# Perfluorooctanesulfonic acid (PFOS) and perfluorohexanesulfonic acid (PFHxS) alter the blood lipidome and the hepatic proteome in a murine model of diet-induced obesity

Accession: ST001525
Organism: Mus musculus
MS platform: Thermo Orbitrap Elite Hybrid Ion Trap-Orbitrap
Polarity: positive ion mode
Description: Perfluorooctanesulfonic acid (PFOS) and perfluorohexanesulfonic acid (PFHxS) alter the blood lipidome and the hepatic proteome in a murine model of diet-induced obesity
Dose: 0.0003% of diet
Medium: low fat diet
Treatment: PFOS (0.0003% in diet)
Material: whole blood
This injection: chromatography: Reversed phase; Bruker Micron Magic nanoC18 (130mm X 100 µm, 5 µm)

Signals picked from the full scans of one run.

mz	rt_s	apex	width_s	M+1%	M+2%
381.280	2173	1.5e4	116	16	-
478.329	2173	5.0e3	218	29	-
443.298	2173	2.1e3	157	-	-
457.044	2173	2.0e3	75	-	-
666.924	2173	1.7e3	21	-	-
534.317	2173	1.6e3	36	-	-
636.900	2173	1.5e3	27	-	-
363.250	2173	1.2e3	55	-	-
477.281	2173	1.2e3	28	-	-
554.175	2176	2.6e4	30	32	21
381.101	2176	7.9e3	74	17	-
399.021	2176	4.8e3	13	-	-
537.148	2176	3.4e3	34	45	-
432.068	2176	2.6e3	263	-	-
423.235	2176	1.8e3	22	-	-
719.464	2176	1.6e3	16	-	-
383.243	2176	1.6e3	24	-	-
655.901	2176	1.5e3	27	-	-
688.938	2176	1.4e3	27	74	-
743.496	2176	1.4e3	75	-	-
397.096	2176	1.3e3	77	-	-
497.343	2176	1.3e3	47	-	-
787.522	2176	1.2e3	35	-	-
765.968	2176	1.2e3	19	-	-
1001.572	2176	9.5e2	17	-	-
830.547	2180	2.8e3	83	-	-
373.220	2180	1.9e3	16	-	-
874.572	2180	1.7e3	83	-	-
675.437	2180	1.6e3	24	-	-
426.358	2180	1.5e3	163	-	-
504.344	2180	1.4e3	133	-	-
746.524	2180	1.4e3	56	-	-
473.057	2180	1.3e3	73	-	-
546.352	2181	1.8e4	75	28	-
650.437	2181	1.4e3	121	-	-
619.401	2181	1.3e3	151	-	-
620.435	2181	1.3e3	56	-	-
783.184	2181	1.2e3	16	-	-
663.427	2181	1.2e3	104	-	-
399.058	2184	8.0e3	81	23	-
